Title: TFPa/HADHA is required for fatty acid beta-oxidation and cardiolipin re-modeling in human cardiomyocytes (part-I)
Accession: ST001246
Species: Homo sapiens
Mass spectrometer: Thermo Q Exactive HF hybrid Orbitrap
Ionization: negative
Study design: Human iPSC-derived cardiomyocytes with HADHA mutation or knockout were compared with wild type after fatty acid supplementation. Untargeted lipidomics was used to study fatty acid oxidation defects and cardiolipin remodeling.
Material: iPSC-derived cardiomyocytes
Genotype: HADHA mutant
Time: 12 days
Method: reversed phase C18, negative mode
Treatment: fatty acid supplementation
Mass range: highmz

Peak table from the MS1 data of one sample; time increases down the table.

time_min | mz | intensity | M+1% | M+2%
9.15 | 1743.986 | 2.1e4 | - | -
9.15 | 1579.985 | 1.1e5 | - | -
9.15 | 1642.983 | 8.4e4 | 75 | -
9.15 | 1570.000 | 7.5e4 | 90 | 57
9.15 | 1621.961 | 4.1e4 | 70 | -
9.15 | 1693.971 | 2.5e4 | 91 | -
9.16 | 1668.981 | 2.8e4 | - | -
9.16 | 1563.979 | 7.4e4 | - | -
9.16 | 1667.026 | 6.1e4 | - | -
9.16 | 1645.958 | 5.3e4 | 57 | -
9.16 | 1481.251 | 4.4e4 | - | -
9.16 | 1606.997 | 4.3e4 | 65 | 77
9.16 | 1702.955 | 3.5e4 | - | -
9.16 | 1664.966 | 3.3e4 | - | -
9.16 | 1724.970 | 2.4e4 | 79 | 94
9.16 | 1715.975 | 2.3e4 | - | -
9.16 | 1745.968 | 2.2e4 | - | -
9.16 | 1602.938 | 2.1e4 | 76 | -
9.17 | 1660.003 | 4.3e4 | - | -
9.17 | 1480.811 | 3.5e4 | - | -
9.18 | 1586.012 | 1.3e5 | - | -
9.18 | 1523.992 | 8.3e4 | 89 | -
9.18 | 1566.007 | 5.9e4 | - | -
9.18 | 1653.003 | 4.0e4 | - | -
9.18 | 1617.934 | 3.9e4 | - | -
9.18 | 1454.180 | 2.8e4 | - | -
9.18 | 1410.990 | 2.5e4 | - | -
9.19 | 1586.989 | 1.5e5 | 77 | -
9.19 | 1606.001 | 4.4e4 | - | -
9.19 | 1668.997 | 3.3e4 | 91 | -
9.19 | 1299.905 | 2.8e4 | 43 | -
9.19 | 1268.949 | 2.1e4 | - | -
9.20 | 1651.998 | 4.3e4 | - | -
9.20 | 1621.944 | 2.4e4 | - | -
9.20 | 1266.940 | 4.5e4 | 95 | -
9.20 | 1644.959 | 4.2e4 | - | -
9.20 | 1610.036 | 3.3e4 | 110 | -
9.20 | 1409.985 | 2.8e4 | - | -
9.20 | 1389.983 | 2.3e4 | 89 | -
9.20 | 1436.004 | 6.6e4 | 77 | -
9.20 | 1588.995 | 5.9e4 | 46 | 33
9.20 | 1298.900 | 3.5e4 | - | -
9.20 | 1668.018 | 3.4e4 | - | -
9.20 | 1613.012 | 3.0e4 | - | -
9.20 | 1615.003 | 2.4e4 | - | -
9.22 | 1612.035 | 2.2e4 | - | -
9.22 | 1292.957 | 4.1e4 | - | -
9.22 | 1224.916 | 2.7e4 | - | -
9.24 | 1415.999 | 4.1e4 | 93 | -
9.24 | 1293.960 | 3.9e4 | 63 | 35
9.25 | 1442.013 | 9.0e4 | 87 | 45
9.26 | 1462.020 | 1.5e5 | 86 | 61
9.26 | 1484.005 | 4.7e4 | 100 | 62
9.30 | 1468.032 | 5.7e4 | 86 | 42
9.30 | 1412.005 | 3.1e4 | 91 | -
9.30 | 1488.036 | 3.0e4 | 86 | 99
9.34 | 1534.069 | 2.4e4 | 30 | -
9.35 | 1532.062 | 6.4e4 | 87 | -
9.35 | 1438.019 | 6.1e4 | 83 | -
9.35 | 1589.996 | 3.6e4 | - | -
9.35 | 1486.931 | 3.4e4 | - | -
9.35 | 1554.051 | 2.1e4 | 99 | -
9.36 | 1494.966 | 3.3e4 | 71 | -
9.37 | 1507.969 | 1.0e5 | 97 | -
9.37 | 1399.964 | 9.9e4 | 95 | -
9.37 | 1483.935 | 9.5e4 | 80 | 72
9.37 | 1512.955 | 4.5e4 | - | -
9.37 | 1488.960 | 3.8e4 | 71 | -
9.37 | 1590.997 | 3.6e4 | - | -
9.37 | 1575.973 | 3.2e4 | 90 | 51
9.37 | 1568.911 | 2.8e4 | 78 | -
9.37 | 1565.937 | 2.8e4 | 74 | 87
9.37 | 1404.201 | 2.2e4 | 82 | -
9.37 | 1440.030 | 3.1e4 | - | -
9.37 | 1460.024 | 2.1e4 | 91 | -
9.39 | 1583.974 | 2.5e4 | - | -
9.39 | 1529.949 | 2.4e4 | 114 | 87
9.39 | 1493.963 | 4.2e4 | - | -
9.39 | 1514.984 | 3.1e4 | - | -
9.39 | 1593.943 | 2.5e4 | 114 | -
9.39 | 1592.961 | 2.5e4 | - | -
9.39 | 1513.958 | 2.4e4 | - | -
9.39 | 1601.989 | 2.3e4 | - | -
9.39 | 1609.985 | 2.3e4 | - | -
9.40 | 1509.960 | 9.6e4 | 126 | 99
9.40 | 1556.979 | 2.3e4 | - | -
9.41 | 1616.009 | 2.7e4 | 90 | -
9.41 | 1602.989 | 2.3e4 | - | -
9.41 | 1533.995 | 8.0e4 | 103 | -
9.41 | 1538.973 | 4.8e4 | - | -
9.41 | 1519.983 | 3.3e4 | 91 | -
9.41 | 1595.930 | 2.9e4 | 67 | -
9.41 | 1515.990 | 2.5e4 | - | -
9.41 | 1591.978 | 2.4e4 | - | -
9.41 | 1584.980 | 2.3e4 | - | -
9.43 | 1619.973 | 2.6e4 | - | -
9.43 | 1628.003 | 2.4e4 | - | -
9.43 | 1529.013 | 2.4e4 | - | -
9.43 | 1583.998 | 2.4e4 | - | -
9.43 | 1535.971 | 9.7e4 | 123 | -
9.43 | 1539.978 | 2.8e4 | - | -
9.45 | 1560.017 | 1.0e5 | 95 | 72
9.45 | 1537.972 | 8.8e4 | - | -
9.45 | 1499.992 | 6.1e4 | 77 | -
9.45 | 1541.003 | 4.1e4 | 73 | -
9.45 | 1586.032 | 3.9e4 | 96 | -
9.45 | 1545.998 | 3.8e4 | 85 | 46
9.45 | 1554.004 | 3.3e4 | 90 | 86
9.45 | 1617.980 | 2.9e4 | 132 | -
9.45 | 1528.021 | 2.8e4 | - | -
9.45 | 1620.952 | 2.6e4 | 97 | 56
9.45 | 1589.008 | 2.6e4 | - | -
9.45 | 1441.037 | 2.2e4 | - | -
9.45 | 1629.005 | 2.1e4 | 57 | -
9.46 | 1642.024 | 3.5e4 | 88 | 64
9.46 | 1582.000 | 2.7e4 | 77 | -
9.50 | 1530.044 | 5.0e4 | - | -
9.51 | 1531.047 | 4.4e4 | - | -
9.51 | 1511.070 | 2.5e4 | 25 | -
9.52 | 1508.061 | 1.3e5 | - | -
9.53 | 1509.065 | 1.2e5 | 55 | -
9.53 | 1418.015 | 3.0e4 | 91 | 40
9.59 | 1294.969 | 2.1e4 | 106 | -
9.71 | 1427.996 | 3.8e4 | - | -
9.71 | 1319.884 | 2.7e4 | 84 | -
9.72 | 1406.013 | 8.2e4 | - | -
9.73 | 1429.000 | 2.8e4 | - | -
9.73 | 1454.011 | 1.2e5 | 83 | -
9.73 | 1407.017 | 6.5e4 | 45 | -
9.76 | 1461.055 | 3.5e4 | - | -
9.76 | 1484.059 | 8.8e4 | - | -
9.76 | 1460.052 | 1.0e5 | - | -
9.76 | 1486.066 | 3.6e4 | - | -
9.78 | 1480.029 | 8.9e4 | 94 | -
9.78 | 1485.063 | 7.1e4 | - | -
9.78 | 1506.041 | 3.3e4 | 85 | -
10.06 | 1408.028 | 2.5e4 | 86 | 43
10.06 | 1461.064 | 2.9e4 | - | -
10.08 | 1460.061 | 3.2e4 | - | -
10.20 | 1212.021 | 4.7e4 | 96 | 47
10.20 | 1264.051 | 2.2e4 | 84 | 52
10.22 | 1238.036 | 5.7e4 | 88 | -
10.24 | 1240.042 | 2.6e4 | 38 | -
10.36 | 1214.036 | 6.3e4 | 90 | 45
10.52 | 1242.057 | 3.0e4 | 44 | -
10.53 | 1240.051 | 6.9e4 | 86 | -
10.53 | 1266.066 | 4.5e4 | 82 | 46
10.76 | 1216.052 | 8.1e4 | 90 | 45
10.83 | 1242.067 | 5.4e4 | 98 | 43
10.88 | 1270.088 | 2.1e4 | - | -
10.90 | 1268.083 | 4.0e4 | 97 | -
10.91 | 1554.228 | 4.8e4 | - | -
10.92 | 1555.231 | 5.9e4 | 57 | 23
11.09 | 1218.067 | 8.6e4 | - | -
11.09 | 1220.073 | 3.8e4 | - | -
11.11 | 1219.070 | 7.4e4 | - | -
11.12 | 1244.082 | 2.6e4 | 88 | 49
11.22 | 1270.099 | 3.2e4 | 83 | 46
11.29 | 1622.292 | 3.1e4 | 104 | -
11.36 | 1295.955 | 2.3e4 | - | -
11.41 | 1328.090 | 4.2e4 | - | -
11.41 | 1205.889 | 2.7e4 | - | -
11.41 | 1294.952 | 2.3e4 | - | -
11.41 | 1222.914 | 8.0e4 | 94 | 63
11.41 | 1370.137 | 6.7e4 | 104 | 80
11.41 | 1247.933 | 4.1e4 | 103 | 79
11.41 | 1330.093 | 3.2e4 | 55 | -
11.46 | 1220.082 | 2.5e4 | 98 | 53
11.54 | 1272.114 | 2.6e4 | 89 | 49
11.54 | 1298.130 | 2.8e4 | 97 | 51
11.75 | 1389.227 | 2.3e4 | - | -
11.78 | 1518.181 | 2.6e4 | 126 | -
11.80 | 1446.180 | 2.3e4 | - | -
11.81 | 1472.196 | 3.3e4 | 119 | 64
11.81 | 1447.184 | 2.4e4 | - | -
11.84 | 1468.165 | 6.3e4 | 101 | 63
11.84 | 1496.191 | 3.2e4 | 39 | -
11.85 | 1495.186 | 5.9e4 | - | -
11.86 | 1494.182 | 5.2e4 | - | -
11.88 | 1410.246 | 2.5e4 | 123 | -
11.90 | 1412.260 | 4.0e4 | 96 | 48
11.91 | 1546.208 | 3.5e4 | 101 | 65
11.91 | 1300.004 | 3.7e4 | 100 | -
11.91 | 1310.034 | 2.4e4 | 105 | 49
11.94 | 1537.288 | 2.1e4 | 105 | 63
11.95 | 1500.222 | 2.4e4 | 92 | -
11.96 | 1506.155 | 4.5e4 | 126 | 102
11.96 | 1533.174 | 4.4e4 | - | -
11.96 | 1482.145 | 2.1e4 | 52 | -
11.97 | 1534.179 | 4.0e4 | 59 | -
11.97 | 1221.982 | 7.8e4 | 84 | 28
11.97 | 1456.288 | 5.4e4 | 120 | 77
11.97 | 1442.275 | 3.8e4 | 100 | 68
11.97 | 1297.951 | 3.3e4 | - | -
11.97 | 1252.904 | 3.2e4 | - | -
11.97 | 1480.139 | 3.2e4 | 107 | -
11.99 | 1522.210 | 5.8e4 | 106 | -
12.00 | 1548.228 | 5.4e4 | 112 | 59
12.00 | 1516.643 | 2.3e4 | - | -
12.01 | 1259.893 | 2.8e4 | - | -
12.02 | 1459.304 | 2.3e4 | 47 | -
12.02 | 1260.891 | 3.1e4 | 59 | -
12.04 | 1297.990 | 1.3e5 | 98 | 73
12.04 | 1212.063 | 3.9e4 | 99 | 66
12.04 | 1524.228 | 3.8e4 | - | -
12.04 | 1325.010 | 3.0e4 | 84 | 52
12.05 | 1222.090 | 4.2e4 | 104 | 56
12.05 | 1284.886 | 2.8e4 | - | -
12.05 | 1236.106 | 9.9e4 | 112 | 50
12.05 | 1498.213 | 1.3e5 | 115 | 62
12.05 | 1525.231 | 3.9e4 | 51 | -
12.05 | 1282.877 | 3.9e4 | - | -
12.06 | 1472.197 | 1.2e5 | 93 | 51
12.06 | 1258.892 | 2.9e4 | - | -
12.06 | 1309.969 | 2.2e4 | - | -
12.06 | 1284.891 | 3.2e4 | - | -
12.06 | 1254.903 | 2.5e4 | - | -
12.06 | 1565.227 | 2.6e4 | 101 | 82
12.08 | 1517.646 | 2.7e4 | - | -
12.08 | 1524.351 | 2.5e4 | 121 | 103
12.08 | 1609.251 | 2.5e4 | 118 | -
12.08 | 1550.246 | 2.3e4 | 107 | -
12.09 | 1258.129 | 9.6e4 | 109 | 49
12.11 | 1253.899 | 3.6e4 | - | -
12.11 | 1284.080 | 2.9e4 | - | -
12.11 | 1287.912 | 2.8e4 | - | -
12.11 | 1267.925 | 2.2e4 | - | -
12.12 | 1594.269 | 2.7e4 | 77 | -
12.12 | 1302.154 | 3.8e4 | 90 | -
12.12 | 1209.903 | 3.8e4 | - | -
12.12 | 1285.084 | 2.8e4 | - | -
12.12 | 1265.921 | 2.7e4 | - | -
12.13 | 1207.891 | 1.4e5 | - | -
12.13 | 1294.952 | 1.3e5 | 98 | 65
12.13 | 1544.674 | 4.5e4 | 109 | 68
12.13 | 1612.276 | 3.8e4 | - | -
12.13 | 1307.900 | 3.2e4 | - | -
12.13 | 1593.271 | 2.4e4 | - | -
12.13 | 1307.965 | 2.7e4 | - | -
12.14 | 1308.153 | 6.9e4 | 53 | 19
12.16 | 1336.999 | 1.5e5 | 100 | 72
12.16 | 1405.079 | 1.0e5 | - | -
12.16 | 1208.892 | 7.5e4 | - | -
12.16 | 1375.147 | 5.7e4 | 28 | -
12.16 | 1559.693 | 5.2e4 | 62 | 25
12.16 | 1266.923 | 3.0e4 | - | -
12.16 | 1454.145 | 2.5e4 | - | -
12.16 | 1278.925 | 2.4e4 | 73 | 51
12.16 | 1383.003 | 2.3e4 | 71 | -
12.16 | 1418.149 | 2.3e4 | - | -
12.16 | 1210.245 | 2.3e4 | - | -
12.16 | 1269.893 | 2.2e4 | - | -
12.16 | 1241.869 | 4.4e4 | 112 | -
12.16 | 1244.869 | 3.2e4 | - | -
12.16 | 1210.920 | 2.5e4 | 40 | -
12.16 | 1309.899 | 2.2e4 | - | -
12.17 | 1243.869 | 4.7e4 | - | -
12.17 | 1452.145 | 3.7e4 | - | -
12.17 | 1362.159 | 3.6e4 | 96 | 79
12.17 | 1311.937 | 3.4e4 | - | -
12.17 | 1548.206 | 2.2e4 | - | -
12.17 | 1544.193 | 2.1e4 | - | -
12.19 | 1547.238 | 2.3e4 | - | -
12.19 | 1370.213 | 6.9e4 | 118 | -
12.19 | 1346.177 | 4.5e4 | 114 | -
12.19 | 1321.969 | 4.1e4 | - | -
12.19 | 1310.923 | 3.0e4 | - | -
12.19 | 1293.942 | 2.1e4 | - | -
12.19 | 1357.204 | 5.4e4 | - | -
12.19 | 1286.916 | 4.7e4 | - | -
12.19 | 1413.099 | 2.2e4 | - | -
12.19 | 1261.060 | 2.2e4 | - | -
12.19 | 1505.156 | 2.1e4 | - | -
12.20 | 1252.290 | 2.4e4 | 100 | -
12.21 | 1430.096 | 1.8e5 | 122 | 86
12.21 | 1377.209 | 1.6e5 | 32 | -
12.21 | 1520.170 | 1.2e5 | 89 | 63
12.21 | 1445.181 | 1.0e5 | - | -
12.21 | 1410.115 | 8.2e4 | 51 | 40
12.21 | 1390.050 | 7.3e4 | - | -
12.21 | 1356.201 | 6.5e4 | - | -
12.21 | 1224.952 | 6.3e4 | 99 | 58
12.21 | 1316.079 | 6.2e4 | - | -
12.21 | 1283.904 | 6.1e4 | 100 | -
12.21 | 1600.735 | 5.8e4 | 134 | 74
12.21 | 1479.127 | 5.6e4 | - | -
12.21 | 1477.119 | 5.4e4 | - | -
12.21 | 1624.343 | 5.3e4 | - | -
12.21 | 1558.690 | 4.5e4 | - | -
12.21 | 1503.208 | 4.2e4 | - | -
12.21 | 1373.430 | 4.1e4 | - | -
12.21 | 1284.081 | 3.8e4 | - | -
12.21 | 1362.017 | 3.6e4 | - | -
12.21 | 1684.408 | 3.6e4 | - | -
12.21 | 1453.146 | 3.6e4 | - | -
12.21 | 1308.900 | 3.3e4 | - | -
12.21 | 1466.056 | 3.2e4 | 70 | -
12.21 | 1568.449 | 3.2e4 | 129 | 67
12.21 | 1572.703 | 3.1e4 | 106 | -
12.21 | 1537.180 | 3.0e4 | - | -
12.21 | 1564.205 | 3.0e4 | 86 | -
12.21 | 1303.060 | 3.0e4 | - | -
12.21 | 1279.999 | 2.9e4 | - | -
12.21 | 1436.130 | 2.9e4 | - | -
12.21 | 1596.477 | 2.8e4 | 140 | 107
12.21 | 1720.357 | 2.7e4 | - | -
12.21 | 1299.100 | 2.6e4 | - | -
12.21 | 1548.216 | 2.6e4 | - | -
12.21 | 1393.088 | 2.5e4 | - | -
12.21 | 1398.029 | 2.3e4 | - | -
12.21 | 1799.492 | 2.1e4 | 68 | -
12.21 | 1531.661 | 2.1e4 | - | -
12.21 | 1352.994 | 2.1e4 | - | -
12.21 | 1293.030 | 1.6e5 | - | -
12.21 | 1239.038 | 7.6e4 | 60 | -
12.21 | 1586.720 | 5.2e4 | 137 | 79
12.21 | 1222.278 | 4.6e4 | 94 | -
12.21 | 1398.167 | 4.4e4 | 134 | -
12.21 | 1307.969 | 4.3e4 | 96 | 73
12.21 | 1416.147 | 3.0e4 | - | -
12.21 | 1438.120 | 2.7e4 | 86 | 65
12.21 | 1562.202 | 2.6e4 | - | -
12.21 | 1382.003 | 2.6e4 | - | -
12.21 | 1462.162 | 2.5e4 | - | -
12.21 | 1322.970 | 2.5e4 | - | -
12.21 | 1449.123 | 2.4e4 | - | -
12.21 | 1644.358 | 2.2e4 | - | -
12.21 | 1341.009 | 2.1e4 | - | -
12.22 | 1316.014 | 7.4e4 | 111 | 80
12.22 | 1571.319 | 3.4e4 | - | -
12.22 | 1232.988 | 2.9e4 | 112 | 109
12.22 | 1215.966 | 4.2e4 | - | -
12.22 | 1285.085 | 3.7e4 | - | -
12.22 | 1294.338 | 2.2e4 | - | -
12.22 | 1469.077 | 2.2e4 | - | -
12.22 | 1310.952 | 2.1e4 | - | -
12.23 | 1239.308 | 2.1e4 | - | -
12.23 | 1394.250 | 1.8e5 | 120 | 62
12.24 | 1252.967 | 3.1e4 | 40 | -
12.25 | 1438.277 | 7.7e4 | 119 | -
12.25 | 1424.261 | 3.9e4 | 131 | -
12.25 | 1414.241 | 2.7e4 | 128 | -
12.25 | 1211.282 | 2.2e4 | - | -
12.25 | 1237.297 | 2.2e4 | - | -
12.25 | 1404.137 | 2.1e4 | - | -
12.25 | 1242.231 | 2.2e4 | 94 | -
12.26 | 1388.047 | 8.6e4 | 113 | -
12.26 | 1320.052 | 6.8e4 | 67 | 44
12.26 | 1628.767 | 5.6e4 | - | -
12.26 | 1333.095 | 4.4e4 | 27 | -
12.26 | 1664.539 | 4.0e4 | 79 | 63
12.26 | 1544.243 | 3.9e4 | 125 | 89
12.26 | 1342.107 | 3.4e4 | - | -
12.26 | 1636.511 | 3.0e4 | 113 | 81
12.26 | 1380.419 | 2.8e4 | 71 | -
12.26 | 1461.164 | 2.8e4 | - | -
12.26 | 1418.167 | 2.8e4 | - | -
12.26 | 1502.138 | 2.6e4 | 81 | -
12.26 | 1580.132 | 2.5e4 | 98 | -
12.26 | 1323.372 | 2.4e4 | - | -
12.26 | 1440.505 | 2.3e4 | - | -
12.26 | 1295.339 | 2.2e4 | - | -
12.26 | 1270.266 | 2.1e4 | - | -
12.26 | 1214.205 | 2.1e4 | - | -
12.26 | 1489.208 | 2.1e4 | - | -
12.27 | 1292.028 | 1.6e5 | - | -
12.27 | 1294.028 | 1.4e5 | 77 | 33
12.27 | 1433.108 | 1.2e5 | - | -
12.27 | 1400.128 | 8.5e4 | 135 | 97
12.27 | 1478.124 | 7.4e4 | 64 | 59
12.27 | 1238.313 | 5.6e4 | 77 | 26
12.27 | 1317.081 | 5.0e4 | 63 | -
12.27 | 1686.411 | 4.4e4 | 74 | -
12.27 | 1224.295 | 4.2e4 | 85 | -
12.27 | 1630.773 | 4.1e4 | 57 | -
12.27 | 1319.972 | 4.1e4 | 123 | -
12.27 | 1523.182 | 4.1e4 | - | -
12.27 | 1363.019 | 3.6e4 | - | -
12.27 | 1538.186 | 3.5e4 | 84 | 52
12.27 | 1216.968 | 3.5e4 | 87 | 44
12.27 | 1344.112 | 3.2e4 | 55 | -
12.27 | 1614.752 | 3.1e4 | 133 | 77
12.27 | 1570.316 | 2.9e4 | - | -
12.27 | 1299.009 | 2.9e4 | - | -
12.27 | 1286.085 | 2.7e4 | - | -
12.27 | 1727.354 | 2.5e4 | 86 | -
12.27 | 1868.571 | 2.5e4 | - | -
12.27 | 1589.282 | 2.4e4 | - | -
12.27 | 1437.130 | 2.3e4 | - | -
12.27 | 1250.307 | 2.3e4 | - | -
12.27 | 1298.008 | 2.2e4 | - | -
12.27 | 1352.124 | 2.2e4 | 97 | -
12.27 | 1230.228 | 2.1e4 | - | -
12.27 | 1554.307 | 1.7e5 | - | -
12.27 | 1366.071 | 1.1e5 | 60 | 40
12.27 | 1666.392 | 9.8e4 | 128 | 99
12.27 | 1230.984 | 9.5e4 | 68 | -
12.27 | 1519.167 | 9.2e4 | - | -
12.27 | 1238.037 | 8.9e4 | - | -
12.27 | 1260.058 | 6.9e4 | - | -
